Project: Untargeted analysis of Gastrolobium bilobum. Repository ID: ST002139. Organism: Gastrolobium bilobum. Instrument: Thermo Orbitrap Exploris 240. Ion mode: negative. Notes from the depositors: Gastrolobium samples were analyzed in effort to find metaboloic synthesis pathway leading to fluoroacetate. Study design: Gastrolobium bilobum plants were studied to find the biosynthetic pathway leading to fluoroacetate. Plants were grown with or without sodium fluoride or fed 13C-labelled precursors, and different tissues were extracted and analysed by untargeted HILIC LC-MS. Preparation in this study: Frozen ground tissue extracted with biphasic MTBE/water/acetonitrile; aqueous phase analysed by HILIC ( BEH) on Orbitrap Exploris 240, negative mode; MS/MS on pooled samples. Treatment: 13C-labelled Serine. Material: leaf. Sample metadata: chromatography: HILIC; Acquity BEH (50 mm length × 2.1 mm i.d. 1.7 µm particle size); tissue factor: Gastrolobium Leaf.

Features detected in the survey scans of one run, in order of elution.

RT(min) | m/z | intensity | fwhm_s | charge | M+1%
1.05 | 115.004 | 1.4e5 | 6 | - | -
1.05 | 231.939 | 9.8e4 | 3 | - | -
1.05 | 256.971 | 3.4e5 | 5 | - | -
1.05 | 176.817 | 3.1e5 | 3 | - | -
1.05 | 197.007 | 1.6e5 | 4 | - | -
1.05 | 189.004 | 1.3e5 | 3 | - | -
1.05 | 669.131 | 1.2e5 | 2 | - | -
1.05 | 517.211 | 9.9e4 | 3 | - | -
1.05 | 222.765 | 1.8e5 | 3 | - | -
1.05 | 325.184 | 1.5e5 | 2 | - | -
1.05 | 369.008 | 1.0e5 | 2 | - | -
1.05 | 242.000 | 9.1e4 | 2 | - | -
1.05 | 113.989 | 8.6e4 | 1 | - | -
1.05 | 254.933 | 4.7e5 | 3 | - | -
1.05 | 448.961 | 1.6e5 | 2 | - | -
1.05 | 257.024 | 1.4e5 | 4 | - | -
1.06 | 337.019 | 1.7e5 | 3 | - | -
1.06 | 554.997 | 1.5e5 | 5 | - | -
1.06 | 311.169 | 1.4e5 | 3 | - | -
1.06 | 381.032 | 1.2e5 | 1 | - | -
1.06 | 253.031 | 6.7e4 | 2 | - | -
1.06 | 166.996 | 5.0e5 | 5 | - | -
1.06 | 180.813 | 2.5e5 | 3 | - | -
1.06 | 415.013 | 2.0e5 | 4 | - | -
1.06 | 224.763 | 1.5e5 | 4 | - | -
1.06 | 113.991 | 8.7e4 | 2 | - | -
1.06 | 230.998 | 2.6e5 | 5 | - | -
1.06 | 83.014 | 2.5e5 | 7 | - | -
1.06 | 250.003 | 2.5e5 | 6 | - | -
1.06 | 410.021 | 1.9e5 | 3 | - | -
1.06 | 503.196 | 1.4e5 | 2 | - | -
1.06 | 245.007 | 1.3e5 | 2 | - | -
1.06 | 59.013 | 1.1e5 | 2 | - | -
1.06 | 425.003 | 1.0e5 | 3 | - | -
1.06 | 332.949 | 9.1e4 | 1 | - | -
1.06 | 178.815 | 3.5e5 | 3 | - | -
1.06 | 386.073 | 2.4e5 | 2 | - | -
1.06 | 78.919 | 2.2e5 | 1 | - | -
1.06 | 477.104 | 4.8e5 | 3 | 1 | 29
1.06 | 117.019 | 1.7e5 | 4 | - | -
1.07 | 252.935 | 4.6e5 | 4 | - | -
1.07 | 182.970 | 2.5e5 | 5 | - | -
1.07 | 147.030 | 2.3e5 | 3 | - | -
1.07 | 174.017 | 2.2e5 | 2 | - | -
1.07 | 280.031 | 1.4e5 | 5 | - | -
1.07 | 399.936 | 1.2e5 | 1 | - | -
1.07 | 63.504 | 9.6e4 | 1 | - | -
1.07 | 384.982 | 8.2e4 | 2 | - | -
1.07 | 150.056 | 8.8e4 | 1 | - | -
1.07 | 353.109 | 2.5e5 | 1 | - | -
1.07 | 307.017 | 2.1e5 | 2 | - | -
1.07 | 93.021 | 1.6e5 | 3 | - | -
1.08 | 71.014 | 5.8e5 | 6 | - | -
1.08 | 348.043 | 9.5e4 | 2 | - | -
1.08 | 93.008 | 4.7e5 | 12 | - | -
1.08 | 73.029 | 2.3e5 | 3 | - | -
1.08 | 335.942 | 8.4e4 | 1 | - | -
1.08 | 364.052 | 5.5e5 | 1 | - | -
1.08 | 100.012 | 4.2e5 | 6 | - | -
1.08 | 382.063 | 2.8e5 | 1 | - | -
1.08 | 91.000 | 2.7e5 | 2 | - | -
1.08 | 339.105 | 1.3e5 | 2 | - | -
1.08 | 375.016 | 1.0e5 | 2 | - | -
1.08 | 102.020 | 9.9e4 | 3 | - | -
1.08 | 357.005 | 2.7e5 | 2 | - | -
1.08 | 336.999 | 2.4e5 | 2 | - | -
1.08 | 101.024 | 2.3e5 | 5 | - | -
1.08 | 337.078 | 1.1e5 | 1 | - | -
1.08 | 275.041 | 9.4e4 | 2 | - | -
1.09 | 190.036 | 3.6e5 | 3 | - | -
1.09 | 221.019 | 1.5e5 | 5 | - | -
1.09 | 315.105 | 9.9e4 | 4 | - | -
1.09 | 68.002 | 1.5e5 | 2 | - | -
1.09 | 177.041 | 1.1e5 | 2 | - | -
1.09 | 319.067 | 6.3e4 | 2 | - | -
1.09 | 145.014 | 5.7e5 | 4 | 1 | 6
1.09 | 620.325 | 5.0e4 | 2 | - | -
1.09 | 236.041 | 2.2e5 | 5 | - | -
1.09 | 314.102 | 1.7e5 | 4 | - | -
1.09 | 316.108 | 8.4e4 | 2 | - | -
1.09 | 223.046 | 6.7e4 | 3 | - | -
1.10 | 184.075 | 1.3e5 | 3 | - | -
1.10 | 322.114 | 2.3e5 | 2 | - | -
1.10 | 163.025 | 1.0e5 | 7 | - | -
1.10 | 278.125 | 7.4e4 | 2 | - | -
1.10 | 86.033 | 5.3e4 | 1 | - | -
1.10 | 339.026 | 5.2e4 | 2 | - | -
1.11 | 313.099 | 3.2e5 | 4 | - | -
1.11 | 492.314 | 1.7e5 | 2 | 1 | 31
1.11 | 173.000 | 7.4e4 | 2 | - | -
1.11 | 211.094 | 2.1e5 | 3 | - | -
1.11 | 343.209 | 5.9e4 | 2 | - | -
1.11 | 206.103 | 7.1e4 | 2 | - | -
1.11 | 150.049 | 5.7e4 | 2 | - | -
1.12 | 160.038 | 4.9e4 | 2 | - | -
1.12 | 149.046 | 3.8e5 | 3 | - | -
1.12 | 191.932 | 4.9e4 | 1 | - | -
1.12 | 57.035 | 2.7e5 | 1 | - | -
1.12 | 263.041 | 2.6e5 | 4 | - | -
1.12 | 294.028 | 1.4e5 | 2 | - | -
1.12 | 330.083 | 7.5e4 | 4 | - | -
1.12 | 307.067 | 5.7e4 | 1 | - | -
1.12 | 382.063 | 5.2e4 | 1 | - | -
1.13 | 311.018 | 8.3e4 | 1 | - | -
1.13 | 191.056 | 5.1e4 | 2 | - | -
1.13 | 296.981 | 7.7e4 | 6 | - | -
1.13 | 145.051 | 5.3e4 | 1 | - | -
1.13 | 93.008 | 3.7e5 | 1 | - | -
1.13 | 281.051 | 2.9e5 | 2 | - | -
1.13 | 337.078 | 1.0e5 | 2 | - | -
1.13 | 161.082 | 9.7e4 | 3 | - | -
1.13 | 267.036 | 7.2e4 | 1 | - | -
1.13 | 433.208 | 1.9e5 | 2 | 1 | 18
1.13 | 384.050 | 1.5e5 | 1 | 1 | 29
1.13 | 353.109 | 1.4e5 | 2 | - | -
1.13 | 333.094 | 1.2e5 | 4 | - | -
1.13 | 325.078 | 1.1e5 | 2 | - | -
1.13 | 242.067 | 8.0e4 | 4 | - | -
1.13 | 88.004 | 7.2e4 | 13 | - | -
1.13 | 291.036 | 6.6e4 | 1 | - | -
1.14 | 228.084 | 1.4e5 | 2 | - | -
1.14 | 175.061 | 1.3e5 | 2 | - | -
1.14 | 309.046 | 7.6e4 | 3 | - | -
1.14 | 450.198 | 6.2e4 | 2 | - | -
1.14 | 367.041 | 6.1e4 | 2 | - | -
1.14 | 355.010 | 5.9e5 | 6 | - | -
1.14 | 287.150 | 2.8e5 | 2 | - | -
1.14 | 280.031 | 1.3e5 | 2 | - | -
1.14 | 292.031 | 9.8e4 | 1 | - | -
1.14 | 304.029 | 6.0e4 | 4 | - | -
1.14 | 377.120 | 5.1e4 | 3 | - | -
1.14 | 253.031 | 1.8e5 | 8 | - | -
1.14 | 256.020 | 3.1e5 | 6 | - | -
1.14 | 229.997 | 2.3e5 | 7 | - | -
1.14 | 129.976 | 9.6e4 | 5 | - | -
1.14 | 226.013 | 6.5e4 | 3 | - | -
1.14 | 238.009 | 5.1e4 | 2 | - | -
1.15 | 250.003 | 9.4e4 | 4 | - | -
1.15 | 215.092 | 6.6e4 | 2 | - | -
1.15 | 400.945 | 5.2e4 | 4 | - | -
1.15 | 340.921 | 8.6e4 | 3 | - | -
1.15 | 344.073 | 7.6e4 | 3 | - | -
1.15 | 390.870 | 7.0e4 | 11 | - | -
1.15 | 233.936 | 6.9e4 | 6 | - | -
1.15 | 288.153 | 5.2e4 | 2 | - | -
1.15 | 351.057 | 8.4e4 | 3 | - | -
1.15 | 111.020 | 5.8e4 | 2 | - | -
1.16 | 418.082 | 8.8e4 | 3 | - | -
1.16 | 356.013 | 9.2e4 | 3 | - | -
1.16 | 360.998 | 8.8e4 | 3 | - | -
1.16 | 347.073 | 8.1e4 | 2 | - | -
1.16 | 159.030 | 6.2e4 | 2 | - | -
1.16 | 337.019 | 5.5e4 | 2 | - | -
1.16 | 302.045 | 1.5e5 | 3 | - | -
1.16 | 388.993 | 1.5e5 | 3 | - | -
1.16 | 332.074 | 8.9e4 | 3 | - | -
1.16 | 307.017 | 8.0e4 | 4 | - | -
1.16 | 317.088 | 6.9e4 | 2 | - | -
1.16 | 379.037 | 6.4e4 | 2 | - | -
1.16 | 359.060 | 6.4e4 | 4 | - | -
1.16 | 403.099 | 6.1e4 | 3 | - | -
1.16 | 244.059 | 5.7e4 | 4 | - | -
1.16 | 168.990 | 5.6e4 | 1 | - | -
1.17 | 417.079 | 4.2e5 | 3 | - | -
1.17 | 272.026 | 1.5e5 | 5 | - | -
1.17 | 487.132 | 8.0e4 | 2 | - | -
1.17 | 87.009 | 7.8e4 | 5 | - | -
1.17 | 163.929 | 5.6e4 | 1 | - | -
1.17 | 362.875 | 5.2e4 | 2 | - | -
1.17 | 407.052 | 4.4e5 | 4 | 1 | 16
1.17 | 311.050 | 2.5e5 | 2 | - | -
1.17 | 200.057 | 6.8e4 | 2 | - | -
1.17 | 395.011 | 5.5e4 | 1 | - | -
1.17 | 390.993 | 5.0e4 | 2 | - | -
1.17 | 358.059 | 3.3e5 | 4 | - | -
1.17 | 383.990 | 1.7e5 | 3 | - | -
1.17 | 129.936 | 1.2e5 | 9 | - | -
1.17 | 331.948 | 5.6e4 | 4 | - | -
1.17 | 111.020 | 4.9e4 | 3 | - | -
1.17 | 339.093 | 3.5e5 | 3 | 1 | 19
1.17 | 342.987 | 3.1e5 | 3 | 1 | 17
1.17 | 332.959 | 6.6e4 | 2 | - | -
1.18 | 68.014 | 7.3e4 | 3 | - | -
1.18 | 196.054 | 6.2e4 | 2 | - | -
1.18 | 230.998 | 5.7e4 | 6 | - | -
1.18 | 327.024 | 1.3e5 | 3 | - | -
1.18 | 410.974 | 9.2e4 | 2 | - | -
1.18 | 292.077 | 6.8e4 | 2 | - | -
1.18 | 173.926 | 2.4e5 | 10 | - | -
1.18 | 57.976 | 5.4e4 | 2 | - | -
1.18 | 101.024 | 5.1e4 | 1 | - | -
1.18 | 391.136 | 3.7e5 | 2 | - | -
1.18 | 325.114 | 2.9e5 | 3 | - | -
1.18 | 291.083 | 8.4e4 | 2 | - | -
1.18 | 488.917 | 7.2e4 | 2 | - | -
1.18 | 309.067 | 1.3e5 | 3 | - | -
1.18 | 188.933 | 1.3e5 | 8 | - | -
1.18 | 307.935 | 8.8e4 | 5 | - | -
1.18 | 325.184 | 5.4e4 | 16 | - | -
1.19 | 147.066 | 3.0e5 | 4 | - | -
